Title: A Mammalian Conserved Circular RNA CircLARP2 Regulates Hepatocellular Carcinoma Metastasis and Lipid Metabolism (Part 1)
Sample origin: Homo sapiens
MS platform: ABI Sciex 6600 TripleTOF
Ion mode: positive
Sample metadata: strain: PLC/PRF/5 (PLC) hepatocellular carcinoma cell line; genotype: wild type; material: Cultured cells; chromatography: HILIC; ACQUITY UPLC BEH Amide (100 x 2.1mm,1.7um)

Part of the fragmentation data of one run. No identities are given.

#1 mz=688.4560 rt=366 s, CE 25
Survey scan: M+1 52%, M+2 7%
89.0600; 1000
90.9771; 409
117.9865; 380
133.0859; 737
184.0733; 778
233.9936; 397
288.9218; 753
552.3393; 954
637.7932; 406

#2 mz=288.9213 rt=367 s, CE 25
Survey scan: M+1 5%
90.9769; 1000
220.9341; 586

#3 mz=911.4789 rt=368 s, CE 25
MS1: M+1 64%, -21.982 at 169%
509.2030; 1000
527.2146; 46
911.4786; 738

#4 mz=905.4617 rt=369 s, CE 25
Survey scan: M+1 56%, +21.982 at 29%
503.1859; 1000
521.2003; 46

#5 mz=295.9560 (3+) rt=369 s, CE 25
80.9483; 50
90.9770; 1000
278.2196; 68
279.2314; 40

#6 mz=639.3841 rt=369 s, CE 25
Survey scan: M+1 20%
90.9765; 184
90.9822; 48
129.9925; 47
418.8806; 56
509.2013; 85
571.1715; 106
571.2996; 84
571.3952; 1000
593.3763; 176

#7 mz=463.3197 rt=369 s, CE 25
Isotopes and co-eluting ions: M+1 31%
376.2880; 172
394.2985; 455
422.2932; 1000
463.3170; 70

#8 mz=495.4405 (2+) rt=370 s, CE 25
81.0703; 84
85.1015; 74
90.9772; 56
95.0856; 145
109.1010; 132
183.1743; 86
184.0736; 53
239.2373; 57
318.7926; 222
319.7998; 70
336.8012; 338
377.8440; 63
383.1400; 125
395.8535; 93
436.8941; 109
439.2024; 316
472.3239; 101
495.4416; 1000

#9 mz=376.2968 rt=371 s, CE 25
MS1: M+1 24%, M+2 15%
80.9482; 231
82.9452; 84
90.9770; 991
158.9638; 74
194.9340; 84
220.9334; 166
240.9027; 136
240.9283; 94
263.0827; 152
264.0859; 213
308.9163; 177
319.1456; 139
320.1496; 758
374.2704; 157
376.2916; 1000

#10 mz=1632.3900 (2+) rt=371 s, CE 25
75.2197; 420
96.3322; 391
104.1067; 807
122.7515; 430
140.3569; 561
215.9937; 715
251.1494; 529
324.1453; 707
437.2289; 1000
453.2846; 521
460.7473; 454
509.2123; 640
550.3080; 607
655.7714; 461
2252.4736; 784
3135.2493; 626

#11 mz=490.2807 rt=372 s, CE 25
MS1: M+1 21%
360.3228; 1000

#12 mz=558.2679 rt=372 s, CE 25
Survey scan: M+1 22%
90.9769; 766
220.9340; 1000
360.3233; 351
512.2626; 63

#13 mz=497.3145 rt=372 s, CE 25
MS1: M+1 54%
80.9481; 63
90.9769; 69
184.0728; 41
220.9344; 55
288.9219; 44
391.2515; 195
392.2635; 64
405.2321; 48
409.2633; 401
410.2706; 1000
423.2422; 93
438.2657; 490
451.3043; 56
469.3216; 134

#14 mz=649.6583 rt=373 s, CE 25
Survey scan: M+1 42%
97.1015; 92
117.1325; 42
184.0730; 1000
185.0767; 240
186.0770; 100
303.3039; 47
312.3252; 990
321.3147; 133
338.3407; 489
360.3212; 69

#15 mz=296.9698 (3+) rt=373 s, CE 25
80.9482; 220
90.9770; 239
95.0858; 124
100.0758; 89
109.1011; 91
121.1010; 89
169.1580; 99
214.9175; 138
232.9277; 583
243.2102; 117
250.9384; 356
251.2362; 102
255.9432; 103
256.2629; 288
261.2208; 201
262.2610; 92
279.2313; 1000
280.2711; 118

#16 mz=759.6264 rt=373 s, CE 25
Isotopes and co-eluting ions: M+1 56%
376.2880; 87
394.2985; 228
422.2930; 1000
463.3196; 67

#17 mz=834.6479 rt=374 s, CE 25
86.0967; 41
184.0729; 1000
360.3231; 73
391.2524; 557
393.2686; 44
405.2319; 103
407.2474; 56
409.2631; 542
410.2726; 121
423.2429; 331
437.2190; 132
438.2661; 68
455.2755; 42
469.3233; 129
496.2354; 60
497.2384; 122
728.5883; 66
792.5967; 47

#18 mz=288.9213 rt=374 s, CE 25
90.9769; 1000
220.9341; 581

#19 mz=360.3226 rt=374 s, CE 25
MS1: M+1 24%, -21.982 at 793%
216.9415; 7
360.3228; 1000

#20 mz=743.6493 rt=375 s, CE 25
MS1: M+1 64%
184.0732; 86
378.3206; 122
396.3318; 127
406.3158; 1000
424.3256; 414
447.3435; 153
466.3721; 72
561.4473; 57
743.6558; 63

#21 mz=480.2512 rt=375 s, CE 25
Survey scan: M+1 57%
90.9771; 172
213.8269; 46
213.8505; 43
220.9332; 46
262.9225; 57
282.9048; 67
301.8547; 46
360.3229; 1000
361.7950; 83
379.8041; 83
394.2962; 119
411.2736; 61
438.3119; 78
439.2840; 485

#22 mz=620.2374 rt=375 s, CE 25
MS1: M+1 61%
90.9767; 93
184.0729; 190
282.8687; 56
282.9043; 1000
288.9218; 42
300.9154; 277
323.9312; 160
342.9621; 59
360.3215; 223

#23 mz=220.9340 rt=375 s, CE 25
81.0702; 45
90.9769; 1000
95.0857; 52

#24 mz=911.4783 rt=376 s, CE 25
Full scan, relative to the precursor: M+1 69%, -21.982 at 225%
509.2032; 1000
911.4791; 449

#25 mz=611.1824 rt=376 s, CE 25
80.9481; 109
90.9769; 164
91.0576; 120
221.0827; 96
239.0948; 341
240.0955; 189
285.0075; 70
286.0088; 171
299.0605; 274
300.0610; 224
355.0694; 707
356.0706; 1000
374.0787; 120
416.0360; 119
419.9948; 98
487.4287; 330
524.2408; 189
552.2427; 140

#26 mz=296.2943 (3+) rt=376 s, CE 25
80.9482; 63
81.0703; 37
83.0858; 49
90.9769; 454
95.0859; 60
97.1015; 63
109.1012; 43
111.1171; 47
114.0914; 34
121.1012; 37
135.1165; 44
149.1322; 44
232.9275; 138
250.9381; 88
261.2568; 160
279.2317; 71
279.2678; 174
296.2940; 1000

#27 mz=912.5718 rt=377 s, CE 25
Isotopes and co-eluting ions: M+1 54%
385.2727; 321
509.2031; 1000
510.2064; 987

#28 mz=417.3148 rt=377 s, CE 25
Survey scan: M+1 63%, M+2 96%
376.2876; 362
394.2983; 1000
417.3125; 94

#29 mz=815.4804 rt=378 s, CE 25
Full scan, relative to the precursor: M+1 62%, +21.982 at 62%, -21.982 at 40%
120.9659; 100
184.0731; 354
185.0767; 42
311.2570; 168
385.2730; 98
407.2538; 166
431.2144; 180
487.2206; 66
505.2314; 1000
815.4829; 80

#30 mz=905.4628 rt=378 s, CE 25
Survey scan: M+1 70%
503.1860; 1000
509.2027; 40
837.4639; 79
905.4681; 42
